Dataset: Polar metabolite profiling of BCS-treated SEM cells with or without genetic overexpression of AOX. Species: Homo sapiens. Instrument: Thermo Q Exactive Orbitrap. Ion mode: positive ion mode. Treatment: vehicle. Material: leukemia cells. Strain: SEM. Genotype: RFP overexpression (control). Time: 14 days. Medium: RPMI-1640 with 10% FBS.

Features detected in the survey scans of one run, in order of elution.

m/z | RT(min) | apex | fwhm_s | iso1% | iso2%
296.096 | 8.97 | 7.5e4 | 7 | - | -
180.086 | 8.97 | 6.3e4 | 10 | - | -
501.066 | 8.99 | 4.8e5 | 9 | - | -
333.568 | 8.99 | 3.5e5 | 6 | - | -
523.047 | 8.99 | 3.5e5 | 9 | - | -
167.048 | 8.99 | 3.2e5 | 13 | - | -
208.045 | 8.99 | 3.0e5 | 22 | - | -
611.080 | 8.99 | 2.5e5 | 15 | - | -
376.049 | 8.99 | 2.4e5 | 7 | - | -
626.075 | 8.99 | 2.1e5 | 7 | - | -
240.047 | 8.99 | 1.8e5 | 31 | - | -
305.058 | 8.99 | 1.8e5 | 13 | - | -
273.018 | 8.99 | 1.7e5 | 10 | - | -
176.055 | 8.99 | 1.7e5 | 24 | - | -
127.021 | 8.99 | 1.6e5 | 10 | - | -
405.207 | 8.99 | 1.6e5 | 12 | - | -
500.054 | 8.99 | 1.5e5 | 16 | - | -
253.032 | 8.99 | 1.5e5 | 9 | - | -
195.053 | 8.99 | 1.4e5 | 9 | - | -
567.557 | 8.99 | 9.9e4 | 6 | - | -
245.065 | 8.99 | 9.3e4 | 15 | - | -
307.064 | 8.99 | 8.1e4 | 13 | - | -
115.050 | 8.99 | 7.9e4 | 18 | - | -
406.112 | 8.99 | 7.8e4 | 13 | - | -
387.034 | 9.02 | 2.8e5 | 7 | - | -
218.065 | 9.02 | 2.6e5 | 15 | - | -
389.010 | 9.02 | 2.2e5 | 27 | - | -
115.039 | 9.02 | 2.2e5 | 16 | - | -
108.011 | 9.02 | 1.7e5 | 13 | - | -
861.106 | 9.02 | 1.3e5 | 9 | - | -
143.048 | 9.02 | 1.2e5 | 9 | - | -
302.053 | 9.02 | 8.9e4 | 7 | - | -
164.055 | 9.02 | 8.8e4 | 7 | - | -
151.008 | 9.02 | 7.9e4 | 9 | - | -
411.091 | 9.02 | 6.6e4 | 9 | - | -
338.340 | 9.04 | 5.8e5 | 16 | 22 | -
177.046 | 9.04 | 2.1e5 | 13 | - | -
362.019 | 9.04 | 1.8e5 | 13 | - | -
178.071 | 9.04 | 1.1e5 | 13 | - | -
166.071 | 9.07 | 5.3e5 | 35 | - | -
206.065 | 9.07 | 4.2e5 | 18 | - | -
351.054 | 9.07 | 2.8e5 | 21 | - | -
168.011 | 9.07 | 2.3e5 | 15 | - | -
248.034 | 9.07 | 2.0e5 | 13 | - | -
487.073 | 9.07 | 1.4e5 | 16 | - | -
258.054 | 9.07 | 1.2e5 | 37 | - | -
121.086 | 9.07 | 6.5e4 | 36 | - | -
367.003 | 9.09 | 4.1e5 | 9 | - | -
414.004 | 9.09 | 3.3e5 | 9 | - | -
333.101 | 9.09 | 2.1e5 | 15 | - | -
374.128 | 9.09 | 2.1e5 | 9 | - | -
258.519 | 9.09 | 2.0e5 | 15 | - | -
171.054 | 9.09 | 1.8e5 | 9 | - | -
310.039 | 9.09 | 1.7e5 | 16 | - | -
112.023 | 9.09 | 1.6e5 | 10 | - | -
568.053 | 9.09 | 1.5e5 | 19 | - | -
218.995 | 9.09 | 1.5e5 | 12 | - | -
233.113 | 9.09 | 1.2e5 | 16 | - | -
117.091 | 9.09 | 1.0e5 | 63 | - | -
222.097 | 9.09 | 9.9e4 | 13 | - | -
261.060 | 9.09 | 8.6e4 | 16 | - | -
433.106 | 9.09 | 6.9e4 | 12 | - | -
249.184 | 9.09 | 6.6e4 | 40 | - | -
85.028 | 9.12 | 5.8e5 | 22 | - | -
111.007 | 9.12 | 5.5e5 | 18 | - | -
97.028 | 9.12 | 3.8e5 | 16 | - | -
395.025 | 9.12 | 3.2e5 | 24 | - | -
413.036 | 9.12 | 3.0e5 | 27 | - | -
92.016 | 9.12 | 2.2e5 | 13 | - | -
485.074 | 9.12 | 2.2e5 | 16 | - | -
128.034 | 9.12 | 2.2e5 | 22 | - | -
393.080 | 9.12 | 2.1e5 | 24 | - | -
476.068 | 9.12 | 1.8e5 | 12 | - | -
182.057 | 9.12 | 1.5e5 | 7 | - | -
391.046 | 9.12 | 1.5e5 | 31 | - | -
111.055 | 9.12 | 1.3e5 | 77 | - | -
566.057 | 9.12 | 1.1e5 | 16 | - | -
502.030 | 9.12 | 1.1e5 | 10 | - | -
292.972 | 9.12 | 1.0e5 | 16 | - | -
154.050 | 9.12 | 9.9e4 | 38 | - | -
367.096 | 9.12 | 8.9e4 | 16 | - | -
146.092 | 9.14 | 5.3e5 | 12 | - | -
435.018 | 9.14 | 5.1e5 | 32 | 16 | -
430.062 | 9.14 | 4.0e5 | 28 | - | -
374.039 | 9.14 | 2.0e5 | 24 | - | -
322.075 | 9.14 | 1.7e5 | 27 | - | -
350.527 | 9.14 | 1.7e5 | 9 | - | -
508.053 | 9.14 | 1.4e5 | 18 | - | -
570.072 | 9.14 | 1.3e5 | 19 | - | -
367.148 | 9.14 | 1.0e5 | 7 | - | -
73.065 | 9.14 | 8.7e4 | 19 | - | -
373.046 | 9.14 | 7.1e4 | 21 | - | -
232.081 | 9.16 | 5.2e5 | 13 | - | -
375.051 | 9.16 | 2.7e5 | 32 | - | -
85.052 | 9.16 | 1.9e5 | 10 | - | -
270.054 | 9.16 | 1.4e5 | 21 | - | -
395.079 | 9.16 | 1.4e5 | 24 | - | -
101.016 | 9.16 | 1.3e5 | 19 | - | -
124.039 | 9.16 | 1.2e5 | 21 | - | -
196.013 | 9.16 | 1.1e5 | 18 | - | -
209.076 | 9.19 | 4.8e5 | 22 | - | -
130.041 | 9.19 | 4.0e5 | 10 | - | -
147.066 | 9.19 | 3.5e5 | 12 | - | -
744.087 | 9.19 | 1.8e5 | 21 | - | -
738.129 | 9.19 | 1.8e5 | 18 | - | -
161.165 | 9.19 | 1.8e5 | 13 | - | -
554.112 | 9.19 | 1.6e5 | 15 | - | -
364.555 | 9.19 | 1.6e5 | 19 | - | -
559.068 | 9.19 | 1.2e5 | 9 | - | -
330.007 | 9.19 | 8.4e4 | 10 | - | -
158.154 | 9.21 | 4.8e5 | 13 | - | -
391.016 | 9.21 | 4.1e5 | 32 | - | -
220.081 | 9.21 | 2.8e5 | 10 | - | -
507.125 | 9.21 | 2.1e5 | 7 | - | -
112.039 | 9.21 | 1.9e5 | 13 | - | -
200.068 | 9.21 | 1.6e5 | 12 | - | -
153.091 | 9.21 | 1.5e5 | 15 | - | -
75.031 | 9.21 | 1.4e5 | 9 | - | -
542.067 | 9.21 | 1.4e5 | 9 | - | -
288.021 | 9.21 | 1.2e5 | 16 | - | -
239.127 | 9.21 | 1.0e5 | 25 | - | -
428.034 | 9.21 | 9.3e4 | 15 | - | -
328.010 | 9.21 | 9.0e4 | 31 | - | -
248.076 | 9.21 | 7.5e4 | 15 | - | -
85.052 | 9.24 | 3.7e5 | 6 | - | -
588.083 | 9.24 | 2.1e5 | 16 | - | -
377.027 | 9.24 | 2.1e5 | 27 | - | -
386.091 | 9.24 | 1.7e5 | 28 | - | -
238.009 | 9.24 | 1.5e5 | 22 | - | -
150.026 | 9.24 | 1.5e5 | 616 | - | -
177.159 | 9.24 | 1.2e5 | 43 | - | -
250.999 | 9.24 | 1.2e5 | 531 | - | -
370.096 | 9.24 | 1.2e5 | 19 | - | -
593.039 | 9.24 | 1.1e5 | 28 | - | -
191.128 | 9.24 | 1.0e5 | 19 | - | -
142.086 | 9.24 | 9.4e4 | 10 | - | -
619.032 | 9.24 | 7.2e4 | 25 | - | -
73.790 | 9.26 | 3.6e5 | 10 | - | -
216.063 | 9.26 | 3.4e5 | 9 | - | -
272.043 | 9.26 | 3.1e5 | 24 | - | -
190.118 | 9.26 | 2.6e5 | 10 | - | -
523.570 | 9.26 | 2.3e5 | 10 | - | -
847.126 | 9.26 | 2.3e5 | 6 | - | -
372.544 | 9.26 | 2.1e5 | 13 | - | -
178.122 | 9.26 | 2.0e5 | 10 | - | -
610.178 | 9.26 | 1.4e5 | 100 | - | -
200.037 | 9.26 | 1.4e5 | 21 | - | -
424.569 | 9.26 | 1.3e5 | 10 | - | -
73.028 | 9.26 | 1.2e5 | 19 | - | -
431.560 | 9.26 | 1.1e5 | 12 | - | -
118.122 | 9.26 | 1.1e5 | 46 | - | -
259.092 | 9.26 | 7.6e4 | 28 | - | -
321.091 | 9.29 | 2.2e5 | 18 | - | -
235.633 | 9.29 | 2.2e5 | 13 | - | -
276.039 | 9.29 | 2.1e5 | 18 | - | -
80.049 | 9.29 | 1.8e5 | 22 | - | -
276.070 | 9.29 | 1.6e5 | 28 | - | -
360.148 | 9.29 | 1.5e5 | 9 | - | -
377.037 | 9.29 | 1.5e5 | 21 | - | -
333.068 | 9.29 | 1.3e5 | 15 | - | -
316.058 | 9.29 | 1.3e5 | 29 | - | -
560.054 | 9.29 | 1.2e5 | 16 | - | -
433.106 | 9.29 | 1.1e5 | 15 | - | -
301.113 | 9.31 | 3.2e5 | 12 | - | -
368.047 | 9.31 | 2.0e5 | 18 | - | -
323.016 | 9.31 | 1.5e5 | 13 | - | -
244.165 | 9.31 | 1.3e5 | 28 | - | -
121.086 | 9.31 | 8.2e4 | 13 | - | -
139.050 | 9.31 | 8.2e4 | 27 | - | -
567.048 | 9.34 | 5.8e5 | 32 | - | -
416.066 | 9.34 | 3.5e5 | 15 | 32 | -
83.060 | 9.34 | 2.6e5 | 174 | - | -
364.054 | 9.34 | 2.3e5 | 19 | - | -
70.029 | 9.34 | 2.2e5 | 9 | - | -
205.086 | 9.34 | 1.9e5 | 276 | - | -
98.023 | 9.34 | 1.7e5 | 10 | - | -
483.107 | 9.34 | 1.5e5 | 9 | - | -
411.031 | 9.34 | 1.1e5 | 7 | - | -
115.050 | 9.34 | 1.1e5 | 13 | - | -
265.111 | 9.36 | 5.2e5 | 25 | - | -
492.113 | 9.36 | 4.6e5 | 12 | - | -
376.036 | 9.36 | 4.3e5 | 13 | 36 | -
157.060 | 9.36 | 3.4e5 | 10 | - | -
317.077 | 9.36 | 2.2e5 | 10 | - | -
410.071 | 9.36 | 2.0e5 | 19 | - | -
323.143 | 9.36 | 2.0e5 | 10 | - | -
559.053 | 9.36 | 1.9e5 | 12 | - | -
120.055 | 9.36 | 1.4e5 | 257 | - | -
292.972 | 9.36 | 1.3e5 | 9 | - | -
172.097 | 9.36 | 7.5e4 | 22 | - | -
122.071 | 9.36 | 7.1e4 | 19 | - | -
133.068 | 9.39 | 2.9e5 | 10 | - | -
281.061 | 9.39 | 2.5e5 | 16 | - | -
214.995 | 9.39 | 2.3e5 | 32 | - | -
468.045 | 9.39 | 2.0e5 | 9 | - | -
375.538 | 9.39 | 1.7e5 | 16 | - | -
575.029 | 9.39 | 1.6e5 | 16 | - | -
415.025 | 9.39 | 1.3e5 | 12 | - | -
245.076 | 9.39 | 1.2e5 | 12 | - | -
457.156 | 9.39 | 8.5e4 | 9 | - | -
460.202 | 9.39 | 8.3e4 | 25 | - | -
217.082 | 9.39 | 7.2e4 | 6 | - | -
144.048 | 9.39 | 6.1e4 | 13 | - | -
329.060 | 9.41 | 4.0e5 | 12 | - | -
239.066 | 9.41 | 3.7e5 | 10 | - | -
742.088 | 9.41 | 3.2e5 | 16 | - | -
461.015 | 9.41 | 3.2e5 | 9 | - | -
473.118 | 9.41 | 3.2e5 | 9 | - | -
365.103 | 9.41 | 2.9e5 | 18 | - | -
333.106 | 9.41 | 2.6e5 | 13 | - | -
693.129 | 9.41 | 2.5e5 | 10 | 35 | -
303.081 | 9.41 | 1.7e5 | 9 | - | -
418.959 | 9.41 | 1.6e5 | 9 | - | -
566.057 | 9.41 | 1.2e5 | 7 | - | -
188.055 | 9.41 | 1.2e5 | 9 | - | -
255.058 | 9.41 | 1.1e5 | 7 | - | -
338.094 | 9.41 | 9.2e4 | 15 | - | -
231.010 | 9.41 | 9.2e4 | 6 | - | -
339.343 | 9.41 | 7.4e4 | 7 | - | -
256.175 | 9.41 | 6.8e4 | 19 | - | -
139.112 | 9.41 | 6.7e4 | 15 | - | -
167.033 | 9.41 | 5.8e4 | 15 | - | -
212.053 | 9.43 | 3.5e5 | 6 | - | -
294.081 | 9.43 | 3.3e5 | 7 | - | -
234.076 | 9.43 | 2.7e5 | 12 | - | -
250.091 | 9.43 | 2.6e5 | 10 | - | -
233.026 | 9.43 | 2.2e5 | 7 | - | -
323.107 | 9.43 | 2.0e5 | 9 | - | -
333.101 | 9.43 | 1.8e5 | 9 | - | -
666.129 | 9.43 | 1.7e5 | 10 | - | -
417.042 | 9.43 | 1.7e5 | 6 | - | -
301.052 | 9.43 | 1.7e5 | 6 | - | -
214.032 | 9.43 | 1.5e5 | 9 | - | -
459.069 | 9.43 | 1.2e5 | 25 | - | -
263.073 | 9.43 | 1.2e5 | 10 | - | -
274.103 | 9.43 | 1.1e5 | 16 | - | -
134.044 | 9.43 | 1.1e5 | 7 | - | -
178.071 | 9.43 | 1.1e5 | 9 | - | -
256.012 | 9.43 | 1.0e5 | 7 | - | -
450.103 | 9.43 | 1.0e5 | 6 | - | -
414.058 | 9.43 | 8.8e4 | 10 | - | -
460.019 | 9.43 | 8.4e4 | 7 | - | -
214.071 | 9.43 | 8.1e4 | 6 | - | -
185.128 | 9.43 | 7.9e4 | 18 | - | -
160.060 | 9.43 | 6.6e4 | 10 | - | -
136.075 | 9.43 | 6.2e4 | 10 | - | -
406.113 | 9.43 | 6.2e4 | 9 | - | -
296.096 | 9.43 | 6.1e4 | 9 | - | -
293.084 | 9.43 | 5.6e4 | 6 | - | -
361.181 | 9.46 | 5.5e5 | 10 | 14 | -
155.042 | 9.46 | 4.9e5 | 13 | - | -
144.065 | 9.46 | 3.9e5 | 10 | - | -
90.091 | 9.46 | 3.1e5 | 38 | - | -
361.170 | 9.46 | 1.4e5 | 9 | - | -
79.043 | 9.46 | 1.1e5 | 12 | - | -
172.116 | 9.46 | 1.0e5 | 18 | - | -
298.038 | 9.46 | 9.8e4 | 7 | - | -
96.044 | 9.46 | 9.7e4 | 21 | - | -
291.068 | 9.46 | 6.7e4 | 13 | - | -
245.113 | 9.46 | 6.2e4 | 12 | - | -
508.109 | 9.48 | 5.9e5 | 7 | 18 | -
267.097 | 9.48 | 4.6e5 | 9 | 22 | -
302.097 | 9.48 | 2.3e5 | 10 | - | -
101.059 | 9.48 | 2.2e5 | 24 | - | -
120.044 | 9.48 | 1.9e5 | 13 | - | -
100.075 | 9.48 | 1.5e5 | 50 | - | -
427.097 | 9.48 | 1.1e5 | 9 | - | -
167.106 | 9.48 | 9.3e4 | 290 | - | -
128.082 | 9.48 | 6.5e4 | 7 | - | -
405.019 | 9.48 | 5.5e4 | 9 | - | -
277.200 | 9.48 | 5.0e4 | 6 | - | -
227.113 | 9.51 | 3.4e5 | 10 | - | -
174.204 | 9.51 | 9.6e4 | 492 | - | -
363.170 | 9.51 | 7.9e4 | 18 | - | -
171.185 | 9.51 | 7.3e4 | 13 | - | -
73.065 | 9.51 | 6.6e4 | 12 | - | -
141.138 | 9.51 | 5.9e4 | 6 | - | -
164.143 | 9.51 | 4.7e4 | 10 | - | -
377.048 | 9.53 | 9.2e4 | 7 | - | -
255.008 | 9.53 | 8.6e4 | 9 | - | -
128.070 | 9.53 | 7.5e4 | 16 | - | -
544.174 | 9.53 | 7.2e4 | 12 | - | -
203.175 | 9.53 | 7.1e4 | 15 | - | -
235.153 | 9.53 | 6.5e4 | 18 | - | -
287.221 | 9.53 | 6.4e4 | 9 | - | -
358.070 | 9.56 | 3.1e5 | 12 | - | -
269.099 | 9.56 | 1.9e5 | 15 | - | -
339.063 | 9.56 | 1.5e5 | 7 | - | -
145.097 | 9.56 | 9.3e4 | 16 | - | -
190.050 | 9.56 | 7.7e4 | 21 | - | -
758.212 | 9.56 | 7.3e4 | 16 | - | -
304.247 | 9.56 | 7.3e4 | 7 | - | -
211.096 | 9.56 | 7.0e4 | 9 | - | -
158.165 | 9.56 | 6.7e4 | 13 | - | -
142.086 | 9.56 | 6.6e4 | 12 | - | -
214.180 | 9.56 | 6.1e4 | 9 | - | -
200.164 | 9.56 | 6.1e4 | 6 | - | -
380.165 | 9.56 | 6.0e4 | 13 | - | -
317.081 | 9.58 | 4.9e5 | 10 | - | -
371.040 | 9.58 | 3.6e5 | 12 | - | -
192.024 | 9.58 | 2.9e5 | 9 | - | -
295.112 | 9.58 | 2.9e5 | 9 | - | -
333.059 | 9.58 | 2.4e5 | 10 | - | -
479.129 | 9.58 | 2.1e5 | 7 | - | -
226.037 | 9.58 | 2.1e5 | 10 | - | -
227.033 | 9.58 | 1.5e5 | 9 | - | -
480.112 | 9.58 | 1.4e5 | 7 | - | -
354.058 | 9.58 | 1.2e5 | 6 | - | -
434.332 | 9.58 | 1.2e5 | 61 | - | -
187.180 | 9.58 | 1.0e5 | 27 | - | -
85.052 | 9.58 | 9.8e4 | 7 | - | -
106.086 | 9.58 | 7.9e4 | 15 | - | -
386.190 | 9.58 | 5.9e4 | 9 | - | -
452.320 | 9.58 | 5.7e4 | 16 | - | -
278.086 | 9.61 | 5.5e5 | 7 | - | -
85.028 | 9.61 | 3.2e5 | 9 | - | -
388.111 | 9.61 | 1.7e5 | 9 | - | -
89.107 | 9.61 | 1.6e5 | 21 | - | -
155.106 | 9.61 | 1.2e5 | 34 | - | -
115.123 | 9.61 | 1.1e5 | 505 | - | -
227.102 | 9.61 | 1.1e5 | 21 | - | -
160.133 | 9.61 | 1.0e5 | 21 | - | -
279.179 | 9.61 | 8.0e4 | 10 | - | -
75.031 | 9.61 | 7.9e4 | 10 | - | -
177.090 | 9.61 | 7.0e4 | 6 | - | -
537.041 | 9.63 | 3.1e5 | 24 | 30 | -
185.069 | 9.63 | 2.7e5 | 12 | - | -
153.071 | 9.63 | 2.2e5 | 12 | - | -
89.055 | 9.63 | 1.9e5 | 13 | - | -
107.065 | 9.63 | 1.7e5 | 9 | - | -
198.052 | 9.63 | 1.5e5 | 9 | - | -
540.044 | 9.63 | 1.1e5 | 15 | - | -
461.357 | 9.63 | 9.7e4 | 18 | - | -
135.060 | 9.63 | 8.5e4 | 10 | - | -
152.016 | 9.63 | 8.1e4 | 19 | - | -
98.983 | 9.66 | 4.9e5 | 6 | - | -
340.026 | 9.66 | 4.3e5 | 7 | - | -
113.107 | 9.66 | 4.0e5 | 505 | - | -
146.165 | 9.66 | 3.1e5 | 27 | - | -
87.091 | 9.66 | 2.0e5 | 31 | - | -
284.031 | 9.66 | 1.8e5 | 7 | - | -
421.109 | 9.66 | 1.6e5 | 6 | - | -
117.091 | 9.66 | 1.2e5 | 514 | - | -
183.101 | 9.66 | 6.9e4 | 12 | - | -
222.029 | 9.68 | 5.2e5 | 15 | - | -
122.096 | 9.68 | 5.1e5 | 235 | 11 | -
538.134 | 9.68 | 3.3e5 | 9 | - | -
516.151 | 9.68 | 2.6e5 | 15 | - | -
172.152 | 9.68 | 1.7e5 | 500 | - | -
168.123 | 9.68 | 1.3e5 | 37 | - | -
272.137 | 9.68 | 1.1e5 | 67 | - | -
184.180 | 9.68 | 1.0e5 | 28 | - | -
129.139 | 9.68 | 9.0e4 | 30 | - | -
330.007 | 9.68 | 8.0e4 | 43 | - | -
170.117 | 9.68 | 7.9e4 | 22 | - | -
113.071 | 9.68 | 7.6e4 | 13 | - | -
759.212 | 9.68 | 6.5e4 | 15 | - | -
263.049 | 9.71 | 3.6e5 | 19 | - | -
270.147 | 9.71 | 2.1e5 | 18 | - | -
396.161 | 9.71 | 1.3e5 | 18 | - | -
229.199 | 9.71 | 1.1e5 | 31 | - | -
297.587 | 9.71 | 1.1e5 | 7 | - | -
280.161 | 9.71 | 9.1e4 | 22 | - | -
252.997 | 9.71 | 9.0e4 | 22 | - | -
80.972 | 9.71 | 8.4e4 | 7 | - | -
293.195 | 9.71 | 8.2e4 | 69 | - | -
71.072 | 9.71 | 8.0e4 | 16 | - | -
70.065 | 9.71 | 7.0e4 | 54 | - | -
242.126 | 9.73 | 5.6e5 | 12 | - | -
80.973 | 9.73 | 2.2e5 | 12 | - | -
237.169 | 9.73 | 1.4e5 | 49 | - | -
444.377 | 9.73 | 1.3e5 | 51 | - | -
243.054 | 9.73 | 1.1e5 | 37 | - | -
124.039 | 9.73 | 1.0e5 | 65 | - | -
167.069 | 9.73 | 1.0e5 | 9 | - | -
71.085 | 9.73 | 6.1e4 | 28 | - | -
86.096 | 9.76 | 5.9e5 | 15 | - | -
550.205 | 9.76 | 5.8e5 | 7 | - | -
582.208 | 9.76 | 4.0e5 | 9 | - | -
572.184 | 9.76 | 2.4e5 | 6 | - | -
149.059 | 9.76 | 1.4e5 | 10 | - | -
166.062 | 9.76 | 1.2e5 | 16 | - | -
419.080 | 9.76 | 9.4e4 | 10 | - | -
123.080 | 9.76 | 8.9e4 | 24 | - | -
128.143 | 9.78 | 3.5e5 | 138 | - | -
104.107 | 9.78 | 3.3e5 | 7 | - | -
71.073 | 9.78 | 2.9e5 | 15 | - | -
88.039 | 9.78 | 2.3e5 | 10 | - | -
186.052 | 9.78 | 1.5e5 | 16 | - | -
166.026 | 9.78 | 1.2e5 | 16 | - | -
363.186 | 9.78 | 9.5e4 | 13 | - | -
758.212 | 9.78 | 8.6e4 | 22 | - | -
121.044 | 9.78 | 7.2e4 | 9 | - | -
398.080 | 9.81 | 2.0e5 | 7 | - | -
369.116 | 9.81 | 2.0e5 | 9 | - | -
298.095 | 9.81 | 1.5e5 | 21 | - | -
92.046 | 9.81 | 1.4e5 | 9 | - | -
116.034 | 9.81 | 1.2e5 | 9 | - | -
871.192 | 9.81 | 1.1e5 | 13 | - | -
107.070 | 9.81 | 6.9e4 | 28 | - | -
